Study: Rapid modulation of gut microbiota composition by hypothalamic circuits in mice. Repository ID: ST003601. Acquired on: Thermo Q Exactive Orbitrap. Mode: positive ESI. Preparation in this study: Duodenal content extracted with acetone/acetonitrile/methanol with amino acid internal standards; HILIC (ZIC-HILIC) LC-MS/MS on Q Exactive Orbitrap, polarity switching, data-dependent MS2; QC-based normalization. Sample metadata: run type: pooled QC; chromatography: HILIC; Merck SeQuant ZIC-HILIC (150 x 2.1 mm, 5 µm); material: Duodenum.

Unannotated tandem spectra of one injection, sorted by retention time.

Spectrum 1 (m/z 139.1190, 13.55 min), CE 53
ions = [(63.9303,10),(81.0450,18),(92.1103,100),(115.8762,16),(139.1229,19)]

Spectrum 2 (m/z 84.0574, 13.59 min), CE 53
ions = [(56.0499,100)]

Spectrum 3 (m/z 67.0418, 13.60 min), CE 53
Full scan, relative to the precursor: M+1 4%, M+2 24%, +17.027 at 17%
ions = [(56.3596,100)]

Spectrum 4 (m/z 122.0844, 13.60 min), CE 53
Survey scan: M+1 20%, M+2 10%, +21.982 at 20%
ions = [(75.0757,100),(79.0541,6),(87.0816,5),(105.0700,30),(122.0846,17)]

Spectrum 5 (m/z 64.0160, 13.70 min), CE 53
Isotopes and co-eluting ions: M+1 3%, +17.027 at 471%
ions = [(56.7983,35),(64.0184,100)]

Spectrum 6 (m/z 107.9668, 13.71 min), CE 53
ions = [(62.9998,100),(80.0262,41),(92.0020,63)]

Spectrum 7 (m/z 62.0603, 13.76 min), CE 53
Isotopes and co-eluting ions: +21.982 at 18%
ions = [(51.6104,9),(58.2134,8),(60.4618,8),(62.0604,100)]

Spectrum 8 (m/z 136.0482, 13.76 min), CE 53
ions = [(91.0545,39),(92.0009,44),(119.0353,100)]

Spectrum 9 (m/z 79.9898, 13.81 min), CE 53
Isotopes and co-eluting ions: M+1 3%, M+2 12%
ions = [(80.0497,100)]

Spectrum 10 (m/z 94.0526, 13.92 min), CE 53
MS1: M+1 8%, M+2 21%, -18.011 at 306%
ions = [(52.0185,100),(65.0677,63),(84.0480,70),(94.0531,83)]

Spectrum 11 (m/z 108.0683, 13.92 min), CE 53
ions = [(63.0000,100),(66.0342,47),(67.0425,47),(91.9987,48)]

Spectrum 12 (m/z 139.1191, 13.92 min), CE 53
ions = [(63.9831,10),(92.1103,100),(121.0395,20)]

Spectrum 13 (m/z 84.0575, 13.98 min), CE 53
ions = [(56.0499,72),(57.0064,47),(84.0558,100)]

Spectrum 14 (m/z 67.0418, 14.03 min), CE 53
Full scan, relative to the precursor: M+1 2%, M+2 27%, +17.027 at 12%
ions = [(52.4046,81),(54.9397,88),(57.3978,93),(58.7858,91),(60.3058,100)]

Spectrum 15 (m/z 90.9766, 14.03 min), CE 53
ions = [(52.3203,24),(52.9249,27),(58.4432,26),(60.4968,34),(73.0841,100),(79.1693,30)]

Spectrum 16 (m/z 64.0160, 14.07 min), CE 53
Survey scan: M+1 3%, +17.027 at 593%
ions = [(51.1879,33),(55.6693,36),(55.7260,37),(56.7789,31),(57.0955,32),(64.0186,100)]

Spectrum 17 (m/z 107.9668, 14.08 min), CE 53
ions = [(62.9653,49),(62.9995,59),(66.0339,45),(92.0014,100)]

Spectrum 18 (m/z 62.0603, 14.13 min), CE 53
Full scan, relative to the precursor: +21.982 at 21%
ions = [(57.6011,11),(62.0604,100)]

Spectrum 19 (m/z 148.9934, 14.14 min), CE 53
ions = [(54.0965,64),(72.6652,78),(92.0050,100),(93.0368,77),(94.8815,67),(104.2136,86),(121.2294,74),(123.1686,73)]

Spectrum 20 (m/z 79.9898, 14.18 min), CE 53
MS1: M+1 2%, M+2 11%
ions = [(50.0971,55),(53.0221,100),(53.4663,57),(53.9547,68),(64.1394,62)]

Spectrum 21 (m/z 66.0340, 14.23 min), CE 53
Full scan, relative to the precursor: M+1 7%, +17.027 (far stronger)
ions = [(53.4068,3),(54.8880,3),(55.7534,3),(57.3938,3),(66.0341,100)]

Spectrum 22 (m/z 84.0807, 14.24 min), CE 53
ions = [(76.0159,37),(84.0813,100)]

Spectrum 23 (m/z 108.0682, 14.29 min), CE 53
ions = [(59.0089,75),(62.9999,98),(66.0337,100),(79.8823,80)]

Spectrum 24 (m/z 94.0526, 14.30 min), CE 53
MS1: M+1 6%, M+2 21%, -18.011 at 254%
ions = [(50.9553,65),(52.0187,100),(59.9969,79),(92.0040,93)]

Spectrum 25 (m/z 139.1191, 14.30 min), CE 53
ions = [(92.0036,29),(92.1103,100),(122.0480,22)]

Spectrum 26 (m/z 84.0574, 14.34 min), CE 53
ions = [(56.0498,100),(60.2341,86),(75.8684,89),(77.2369,85),(79.4629,89),(81.4584,95)]

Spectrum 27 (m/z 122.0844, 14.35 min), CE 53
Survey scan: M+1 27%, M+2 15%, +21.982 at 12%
ions = [(75.0757,100),(79.0542,9),(105.0700,21),(122.0846,13)]

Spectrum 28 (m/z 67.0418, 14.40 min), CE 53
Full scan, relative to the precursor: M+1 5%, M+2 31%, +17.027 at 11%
ions = [(55.9671,100),(59.1240,68),(60.2257,61)]

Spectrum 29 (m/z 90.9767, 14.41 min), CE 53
ions = [(50.0157,29),(67.6647,21),(73.0845,100),(87.7240,27)]

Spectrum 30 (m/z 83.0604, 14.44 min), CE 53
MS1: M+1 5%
ions = [(66.2139,17),(83.0606,100)]

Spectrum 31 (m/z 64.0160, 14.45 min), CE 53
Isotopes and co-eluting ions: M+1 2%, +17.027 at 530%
ions = [(57.0632,34),(59.4087,34),(64.0184,100)]

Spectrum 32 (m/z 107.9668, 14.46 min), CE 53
ions = [(62.9999,93),(91.9999,81),(92.0048,100)]

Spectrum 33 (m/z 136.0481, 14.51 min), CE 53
ions = [(92.0245,48),(102.8883,30),(119.0358,100)]

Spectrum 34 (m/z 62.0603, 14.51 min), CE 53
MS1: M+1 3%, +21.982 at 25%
ions = [(57.0607,15),(62.0603,100)]

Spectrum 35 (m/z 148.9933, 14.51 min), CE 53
ions = [(81.8950,62),(88.8573,65),(92.0042,100),(107.0586,64)]

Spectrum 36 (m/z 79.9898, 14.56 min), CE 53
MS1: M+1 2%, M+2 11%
ions = [(53.0219,100),(57.1931,88)]

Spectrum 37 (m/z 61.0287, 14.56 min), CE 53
ions = [(52.7990,24),(57.4016,26),(61.0286,100)]

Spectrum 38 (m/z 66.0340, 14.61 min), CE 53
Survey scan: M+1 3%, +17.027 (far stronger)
ions = [(58.1991,3),(66.0341,100)]

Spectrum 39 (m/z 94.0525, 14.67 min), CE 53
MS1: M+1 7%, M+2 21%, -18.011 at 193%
ions = [(52.0186,100),(53.0266,57),(58.6950,45),(69.7235,65),(73.6102,50),(86.6942,66)]

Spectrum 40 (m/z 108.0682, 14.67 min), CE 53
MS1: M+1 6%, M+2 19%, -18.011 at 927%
ions = [(52.9824,74),(63.0000,100),(67.0420,95)]

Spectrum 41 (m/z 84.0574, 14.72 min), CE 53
ions = [(56.0499,100),(57.0932,80),(59.2912,70)]

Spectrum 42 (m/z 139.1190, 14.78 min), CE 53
ions = [(55.9026,15),(92.1101,100),(121.0395,31),(135.9413,18)]

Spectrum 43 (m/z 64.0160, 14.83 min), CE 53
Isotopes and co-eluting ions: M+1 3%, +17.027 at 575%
ions = [(56.1809,29),(64.0184,100)]

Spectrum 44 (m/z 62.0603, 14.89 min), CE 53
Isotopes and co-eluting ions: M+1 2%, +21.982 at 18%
ions = [(50.0252,16),(50.2275,15),(53.0346,15),(56.0843,17),(56.6206,21),(62.0603,100)]

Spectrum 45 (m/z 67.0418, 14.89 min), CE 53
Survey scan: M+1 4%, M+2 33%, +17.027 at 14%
ions = [(52.8555,80),(52.9023,100)]

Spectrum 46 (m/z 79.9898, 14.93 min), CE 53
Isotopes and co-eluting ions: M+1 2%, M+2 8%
ions = [(80.0497,100)]

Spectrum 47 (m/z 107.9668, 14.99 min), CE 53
ions = [(62.9998,100),(79.9918,52)]

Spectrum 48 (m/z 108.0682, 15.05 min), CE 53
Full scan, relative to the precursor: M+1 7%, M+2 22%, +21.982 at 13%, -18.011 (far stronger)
ions = [(53.1695,46),(62.9998,100),(75.7309,44),(76.3608,45),(83.3515,40),(91.5619,48),(98.7835,42),(104.6932,44)]

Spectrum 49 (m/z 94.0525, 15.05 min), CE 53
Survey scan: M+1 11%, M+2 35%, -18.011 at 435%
ions = [(52.0186,76),(74.9658,55),(89.8692,54),(94.0526,100)]

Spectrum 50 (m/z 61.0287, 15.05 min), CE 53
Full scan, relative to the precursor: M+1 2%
ions = [(59.2859,62),(61.0287,100)]

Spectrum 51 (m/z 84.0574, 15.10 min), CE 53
ions = [(56.0498,92),(84.0558,100)]

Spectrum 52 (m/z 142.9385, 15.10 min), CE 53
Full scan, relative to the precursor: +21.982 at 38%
ions = [(52.6741,39),(60.8850,38),(61.0288,100),(66.1521,38),(72.1181,49),(92.0033,63),(100.3874,46),(106.2537,43)]

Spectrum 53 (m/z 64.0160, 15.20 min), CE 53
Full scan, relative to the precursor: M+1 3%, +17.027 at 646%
ions = [(50.5232,42),(50.9320,51),(55.5570,46),(61.7476,50),(64.0184,100)]

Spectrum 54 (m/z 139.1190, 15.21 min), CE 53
ions = [(71.0389,21),(92.0039,27),(92.1107,100),(121.0398,46)]

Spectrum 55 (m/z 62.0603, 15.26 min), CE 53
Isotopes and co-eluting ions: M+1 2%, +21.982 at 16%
ions = [(52.6651,15),(59.5791,18),(62.0602,100)]

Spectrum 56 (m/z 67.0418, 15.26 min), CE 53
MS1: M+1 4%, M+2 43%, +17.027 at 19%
ions = [(50.8287,100),(51.4060,75),(54.1029,75),(62.6194,83)]

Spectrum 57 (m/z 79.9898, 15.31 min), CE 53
ions = [(50.3363,72),(54.7178,72),(56.8097,74),(57.2057,100),(73.2860,83),(75.8918,87),(76.3644,90)]

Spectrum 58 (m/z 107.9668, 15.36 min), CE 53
ions = [(62.9999,100),(92.0020,59)]

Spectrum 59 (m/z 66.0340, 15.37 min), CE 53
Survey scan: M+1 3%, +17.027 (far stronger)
ions = [(53.0887,3),(66.0341,100)]

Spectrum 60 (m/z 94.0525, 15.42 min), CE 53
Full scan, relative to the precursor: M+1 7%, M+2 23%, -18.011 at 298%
ions = [(52.0187,83),(53.0266,100),(58.8154,99),(59.4460,82),(62.7914,91)]

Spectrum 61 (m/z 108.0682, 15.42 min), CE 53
ions = [(74.0865,86),(91.9203,93),(99.0872,100)]

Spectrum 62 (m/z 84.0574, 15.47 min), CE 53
ions = [(56.0500,100),(84.0559,81)]

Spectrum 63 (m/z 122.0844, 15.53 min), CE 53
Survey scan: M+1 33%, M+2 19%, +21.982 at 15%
ions = [(74.1041,5),(75.0757,100),(79.0541,11),(105.0701,22),(122.0845,13)]
